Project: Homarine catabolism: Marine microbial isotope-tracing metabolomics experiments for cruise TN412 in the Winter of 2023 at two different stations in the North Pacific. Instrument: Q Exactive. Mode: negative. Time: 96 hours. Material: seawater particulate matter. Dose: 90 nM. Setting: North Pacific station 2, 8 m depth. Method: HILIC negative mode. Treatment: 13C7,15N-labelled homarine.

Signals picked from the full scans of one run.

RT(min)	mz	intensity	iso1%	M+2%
0.08	72.008	4.1e5	-	-
0.08	100.039	3.9e5	-	-
0.08	88.003	3.9e5	-	-
0.08	71.013	3.7e5	-	-
0.08	99.008	1.5e5	-	-
0.08	112.998	1.2e5	-	-
0.13	230.936	4.7e5	-	-
0.13	205.965	3.4e5	-	-
0.13	378.886	3.2e5	-	-
0.13	161.975	3.0e5	-	-
0.13	163.963	2.6e5	-	-
0.13	418.851	2.0e5	-	-
0.13	137.940	1.7e5	-	-
0.13	98.955	1.3e5	-	-
0.13	81.990	1.2e5	-	-
0.13	186.078	1.2e5	-	-
0.14	295.405	4.6e5	-	-
0.14	648.118	4.4e5	-	-
0.14	165.973	4.3e5	-	-
0.14	760.754	4.0e5	-	-
0.14	61.017	3.7e5	-	-
0.14	643.797	3.6e5	-	-
0.14	296.908	3.5e5	-	-
0.14	897.704	3.5e5	-	-
0.14	825.227	2.7e5	-	-
0.14	758.753	2.3e5	-	-
0.14	724.775	2.3e5	-	-
0.14	754.416	2.3e5	-	-
0.14	792.242	2.1e5	-	-
0.14	866.717	2.0e5	-	-
0.14	864.716	1.6e5	-	-
0.14	838.390	1.4e5	-	-
0.14	704.105	1.3e5	-	-
0.14	102.989	7.5e4	-	-
0.16	739.260	4.6e5	66	-
0.16	683.774	3.2e5	73	-
0.16	873.378	3.0e5	-	-
0.16	420.864	2.7e5	-	-
0.16	732.428	2.6e5	-	-
0.16	661.450	2.3e5	-	-
0.16	537.833	1.9e5	-	-
0.16	739.428	1.9e5	161	-
0.16	315.402	1.6e5	-	-
0.16	114.935	9.4e4	-	-
0.17	590.815	4.8e5	-	-
0.17	111.055	2.9e5	-	-
0.17	813.734	2.6e5	-	-
0.17	356.904	1.9e5	-	-
0.17	205.159	1.7e5	-	-
0.19	190.943	2.7e5	-	-
0.19	389.877	2.6e5	-	-
0.19	124.000	2.3e5	-	-
0.20	66.009	3.3e5	-	-
0.20	122.035	2.7e5	-	-
0.20	121.040	1.4e5	-	-
0.20	768.082	1.3e5	-	-
0.20	154.086	7.7e4	-	-
0.22	202.952	2.6e5	-	-
0.25	508.837	1.9e5	-	-
0.27	117.091	9.9e4	-	-
0.27	365.869	8.2e4	-	-
0.28	284.268	1.1e5	-	-
0.28	602.308	1.0e5	-	-
0.28	137.940	7.3e4	-	-
0.30	61.001	3.9e5	-	-
0.30	454.852	1.5e5	-	-
0.30	161.046	1.1e5	-	-
0.30	200.094	9.2e4	-	-
0.31	61.115	2.3e5	-	-
0.31	769.770	9.0e4	-	-
0.33	158.934	8.6e4	-	-
0.38	749.761	1.3e5	-	-
0.38	146.035	1.0e5	-	-
0.38	114.019	9.3e4	-	-
0.38	187.062	9.2e4	-	-
0.38	167.960	8.3e4	-	-
0.39	82.029	3.9e5	-	-
0.39	66.008	2.8e5	-	-
0.39	146.071	1.7e5	-	-
0.39	767.747	8.8e4	-	-
0.39	114.935	6.9e4	-	-
0.41	185.975	1.1e5	-	-
0.41	94.029	1.0e5	-	-
0.41	732.760	7.6e4	-	-
0.41	716.787	6.7e4	-	-
0.42	72.008	7.8e4	-	-
0.42	107.037	7.5e4	-	-
0.42	123.954	6.1e4	-	-
0.44	61.027	9.2e4	-	-
0.47	124.001	1.4e5	-	-
0.47	61.037	6.4e4	-	-
0.47	82.974	6.2e4	-	-
0.48	110.043	8.1e4	-	-
0.48	190.073	7.9e4	-	-
0.50	159.067	2.0e5	-	-
0.50	61.036	1.1e5	-	-
0.50	165.077	6.1e4	-	-
0.50	135.030	4.8e4	-	-
0.53	214.080	1.9e5	-	-
0.53	84.008	6.8e4	-	-
0.58	417.976	8.1e4	-	-
0.58	98.035	7.1e4	-	-
0.62	68.013	4.8e5	-	-
0.62	66.009	3.3e5	-	-
0.62	124.051	2.7e5	-	-
0.62	214.080	2.0e5	-	-
0.62	125.035	1.1e5	-	-
0.62	113.034	9.7e4	-	-
0.62	95.060	6.9e4	-	-
0.64	758.754	6.8e4	-	-
0.69	133.040	9.9e4	-	-
0.72	164.082	8.1e4	-	-
0.72	272.019	5.5e4	-	-
0.72	199.170	4.6e4	-	-
0.75	283.264	4.3e5	-	-
0.75	739.260	9.3e4	-	-
0.75	789.405	9.0e4	-	-
0.75	648.119	8.9e4	-	-
0.76	212.018	4.6e4	-	-
0.78	129.091	5.9e4	-	-
0.78	102.989	4.6e4	-	-
0.81	114.935	5.3e4	-	-
0.82	377.983	9.1e4	-	-
0.82	215.009	7.3e4	-	-
0.82	183.067	4.7e4	-	-
0.84	61.017	2.4e5	-	-
0.84	211.912	7.0e4	-	-
0.84	135.970	4.6e4	-	-
0.84	142.040	4.4e4	-	-
0.86	65.997	2.4e5	-	-
0.86	92.032	7.7e4	-	-
0.86	173.046	6.9e4	-	-
0.86	212.236	5.4e4	-	-
0.86	133.059	5.3e4	-	-
0.86	188.094	4.6e4	-	-
0.86	115.050	4.3e4	-	-
0.87	96.008	6.2e4	-	-
0.87	156.056	6.0e4	-	-
0.87	120.019	4.7e4	-	-
0.89	152.046	6.1e4	-	-
0.89	216.089	5.2e4	-	-
0.90	707.771	5.6e4	-	-
0.92	61.027	7.7e4	-	-
0.93	61.001	4.3e5	-	-
0.95	212.132	5.8e4	-	-
0.95	129.091	4.8e4	-	-
0.96	114.935	4.7e4	-	-
0.98	117.019	4.2e4	-	-
0.99	94.040	5.7e4	-	-
0.99	76.003	5.5e4	-	-
0.99	167.960	5.4e4	-	-
0.99	158.934	4.3e4	-	-
1.01	199.170	5.5e4	-	-
1.02	239.140	6.2e4	-	-
1.02	212.018	5.3e4	-	-
1.02	590.815	5.1e4	-	-
1.04	210.078	7.9e4	-	-
1.04	109.051	5.7e4	-	-
1.04	156.056	5.0e4	-	-
1.05	312.012	1.2e5	-	-
1.05	61.036	7.5e4	-	-
1.05	614.801	4.6e4	-	-
1.05	825.728	4.5e4	-	-
1.05	87.008	4.5e4	-	-
1.05	696.774	4.4e4	-	-
1.05	283.638	4.2e4	-	-
1.07	732.093	5.4e4	-	-
1.07	84.019	5.4e4	-	-
1.07	184.007	5.0e4	-	-
1.08	120.019	5.6e4	-	-
1.08	115.029	5.1e4	-	-
1.08	166.062	4.9e4	-	-
1.08	150.030	4.5e4	-	-
1.08	666.281	4.2e4	108	-
1.10	146.965	5.7e4	-	-
1.12	442.865	4.9e4	-	-
1.13	224.906	4.7e4	-	-
1.13	114.935	4.6e4	-	-
1.15	98.035	5.3e4	-	-
1.16	61.027	6.6e4	-	-
1.18	211.912	5.4e4	-	-
1.19	125.035	8.7e4	-	-
1.19	61.036	6.7e4	-	-
1.19	170.996	4.3e4	-	-
1.21	479.070	5.9e4	-	-
1.22	214.082	1.2e5	-	-
1.24	84.019	6.2e4	-	-
1.30	272.019	7.7e4	-	-
1.32	426.968	2.2e5	-	-
1.32	298.943	2.1e5	-	-
1.33	351.045	2.6e5	-	-
1.33	95.979	6.3e4	-	-
1.33	429.073	6.1e4	-	-
1.33	239.140	4.7e4	-	-
1.33	238.128	4.5e4	-	-
1.35	144.056	1.3e5	-	-
1.35	208.077	1.2e5	-	-
1.35	61.036	8.9e4	-	-
1.35	148.062	7.8e4	-	-
1.35	71.013	5.5e4	-	-
1.35	151.062	5.5e4	-	-
1.35	445.212	4.3e4	-	-
1.36	365.061	1.2e5	-	-
1.36	336.328	8.1e4	-	-
1.38	301.048	2.7e5	-	-
1.38	315.064	1.6e5	-	-
1.38	319.228	7.5e4	-	-
1.38	294.179	5.8e4	-	-
1.38	265.148	5.3e4	-	-
1.38	138.019	5.0e4	-	-
1.38	791.741	4.6e4	-	-
1.39	251.202	1.4e5	-	-
1.39	287.033	1.2e5	-	-
1.39	379.077	5.3e4	-	-
1.39	78.918	4.7e4	-	-
1.39	180.925	4.4e4	-	-
1.41	249.186	4.3e5	21	-
1.41	323.223	3.8e5	30	-
1.41	227.202	3.1e5	19	-
1.41	295.228	1.6e5	-	-
1.41	357.207	8.6e4	-	-
1.41	299.202	8.5e4	-	-
1.41	275.202	6.3e4	-	-
1.41	330.984	5.1e4	-	-
1.41	417.976	4.5e4	-	-
1.41	226.189	4.5e4	-	-
1.42	231.139	3.0e5	20	-
1.42	293.212	3.0e5	26	-
1.42	194.061	1.3e5	-	-
1.42	223.170	1.2e5	-	-
1.42	213.186	1.1e5	-	-
1.42	387.170	1.1e5	-	-
1.42	343.228	8.2e4	-	-
1.42	282.998	8.2e4	-	-
1.42	251.051	4.8e4	-	-
1.44	289.181	3.5e5	-	-
1.44	359.223	1.9e5	-	-
1.44	239.129	6.5e4	-	-
1.45	329.176	2.9e5	31	-
1.45	237.036	2.5e5	-	-
1.45	225.186	2.4e5	-	-
1.45	287.165	8.4e4	-	-
1.45	207.139	7.7e4	-	-
1.45	61.027	7.3e4	-	-
1.45	284.996	6.9e4	-	-
1.45	309.171	6.9e4	-	-
1.45	89.023	6.2e4	-	-
1.45	233.155	5.2e4	-	-
1.45	473.283	4.8e4	-	-
1.47	293.176	3.2e5	-	-
1.47	273.186	9.5e4	-	-
1.47	241.181	5.8e4	-	-
1.48	285.207	3.7e5	20	-
1.48	205.123	3.4e5	16	-
1.48	313.181	2.3e5	30	-
1.48	311.223	2.1e5	-	-
1.48	355.249	1.8e5	-	-
1.48	295.192	1.0e5	-	-
1.48	203.013	8.7e4	-	-
1.48	221.154	7.1e4	-	-
1.48	290.184	7.0e4	-	-
1.48	215.165	6.9e4	-	-
1.48	209.067	6.5e4	-	-
1.48	353.174	6.3e4	-	-
1.48	243.100	5.3e4	-	-
1.48	360.226	5.3e4	-	-
1.48	351.182	4.9e4	-	-
1.48	124.971	4.9e4	-	-
1.48	114.935	4.7e4	-	-
1.50	61.001	3.9e5	-	-
1.50	337.239	3.7e5	20	-
1.50	185.154	1.4e5	-	-
1.50	373.202	8.1e4	-	-
1.50	171.009	7.5e4	-	-
1.50	339.218	6.7e4	-	-
1.50	285.187	6.2e4	-	-
1.50	61.004	5.7e4	-	-
1.51	208.059	2.8e5	20	-
1.51	193.123	9.4e4	-	-
1.51	303.160	7.9e4	-	-
1.51	401.088	6.7e4	-	-
1.51	327.160	6.2e4	-	-
1.51	207.051	5.2e4	-	-
1.51	183.139	4.4e4	-	-
1.51	283.638	4.3e4	-	-
1.53	307.192	3.5e5	20	-
1.53	345.171	2.9e5	29	-
1.53	305.176	2.4e5	-	-
1.53	270.216	2.3e5	-	-
1.53	191.107	1.9e5	-	-
1.53	311.187	1.7e5	-	-
1.53	355.190	1.0e5	-	-
1.53	375.218	1.0e5	-	-
1.53	201.051	9.0e4	-	-
1.53	119.010	8.3e4	-	-
1.53	325.230	7.0e4	-	-
1.53	219.139	5.6e4	-	-
1.53	377.172	5.2e4	-	-
1.53	356.253	4.8e4	-	-
1.53	272.260	4.6e4	-	-
1.53	417.191	4.2e4	-	-
1.54	163.062	4.2e5	-	-
1.54	136.051	4.2e5	-	-
1.54	335.223	4.0e5	28	-
1.54	195.051	3.9e5	-	-
1.54	353.234	3.8e5	24	-
1.54	150.066	3.4e5	-	-
1.54	61.001	3.3e5	-	-
1.54	97.040	2.4e5	-	-
1.54	67.029	2.4e5	-	-
1.54	108.019	2.0e5	-	-
1.54	121.040	1.8e5	-	-
1.54	134.071	1.7e5	-	-
1.54	162.982	1.5e5	-	-
1.54	125.035	1.5e5	-	-
1.54	118.991	1.3e5	-	-
1.54	161.083	1.3e5	-	-
1.54	190.073	1.2e5	-	-
1.54	113.035	1.2e5	-	-
1.54	323.187	1.2e5	-	-
1.54	96.008	1.0e5	-	-
1.54	174.067	9.3e4	-	-
1.54	160.062	9.2e4	-	-
1.54	140.046	9.2e4	-	-
1.54	164.082	8.0e4	-	-
1.54	150.030	7.9e4	-	-
1.54	329.128	7.8e4	-	-
1.54	371.185	7.5e4	-	-
1.54	85.040	7.1e4	-	-
1.54	72.008	6.7e4	-	-
1.54	87.008	6.7e4	-	-
1.54	187.074	6.6e4	-	-
1.54	138.030	6.5e4	-	-
1.54	179.057	6.2e4	-	-
1.54	146.054	6.1e4	-	-
1.54	239.140	5.4e4	-	-
1.54	377.234	5.3e4	-	-
1.54	389.197	4.9e4	-	-
1.54	165.040	4.8e4	-	-
1.56	309.207	4.1e5	24	-
1.56	82.029	4.0e5	-	-
1.56	283.192	2.8e5	19	-
1.56	281.176	2.7e5	24	-
1.56	116.024	1.7e5	-	-
1.56	219.102	1.7e5	-	-
1.56	119.060	1.5e5	-	-
1.56	247.134	1.1e5	-	-
1.56	243.196	7.0e4	-	-
1.56	391.213	6.9e4	-	-
1.56	169.051	6.6e4	-	-
1.56	249.150	6.5e4	-	-
1.56	115.039	6.2e4	-	-
1.56	181.086	5.6e4	-	-
1.56	149.096	5.6e4	-	-
1.56	239.105	5.1e4	-	-
1.56	149.082	5.0e4	-	-
1.57	245.155	1.0e5	-	-
1.57	233.118	8.4e4	-	-
1.57	449.203	6.4e4	-	-
1.59	363.182	3.2e5	24	-
1.59	275.129	1.8e5	-	-
1.59	361.166	1.5e5	-	-
1.59	348.190	1.3e5	-	-
1.59	104.024	1.1e5	-	-
1.59	225.113	8.2e4	-	-
1.59	321.171	7.2e4	-	-
1.59	195.553	6.4e4	-	-
1.59	343.155	6.1e4	-	-
1.59	402.872	5.7e4	-	-
1.59	239.129	5.5e4	-	-
1.59	211.073	5.4e4	-	-
1.59	387.180	5.4e4	-	-
1.59	230.105	5.3e4	-	-
1.59	184.007	5.3e4	-	-
1.59	187.133	4.9e4	-	-
1.59	253.145	4.7e4	-	-
1.59	212.019	4.4e4	-	-
1.61	173.005	1.3e5	-	-
1.61	167.107	1.1e5	-	-
1.61	98.035	9.5e4	-	-
1.61	210.078	7.2e4	-	-
1.61	61.027	6.2e4	-	-
1.61	71.013	5.8e4	-	-
1.61	146.046	5.1e4	-	-
1.61	200.057	4.8e4	-	-
1.62	177.078	2.0e5	-	-
1.62	148.062	1.2e5	-	-
1.62	213.089	1.1e5	-	-
1.62	107.037	8.7e4	-	-
1.62	188.094	8.0e4	-	-
1.62	147.030	8.0e4	-	-
1.62	366.201	7.4e4	-	-
1.62	173.118	7.1e4	-	-
1.62	117.020	7.0e4	-	-
1.62	119.035	6.8e4	-	-
1.62	80.916	6.6e4	-	-
1.62	203.093	6.3e4	-	-
1.62	139.050	6.1e4	-	-
1.62	199.073	5.7e4	-	-
1.62	112.051	5.5e4	-	-
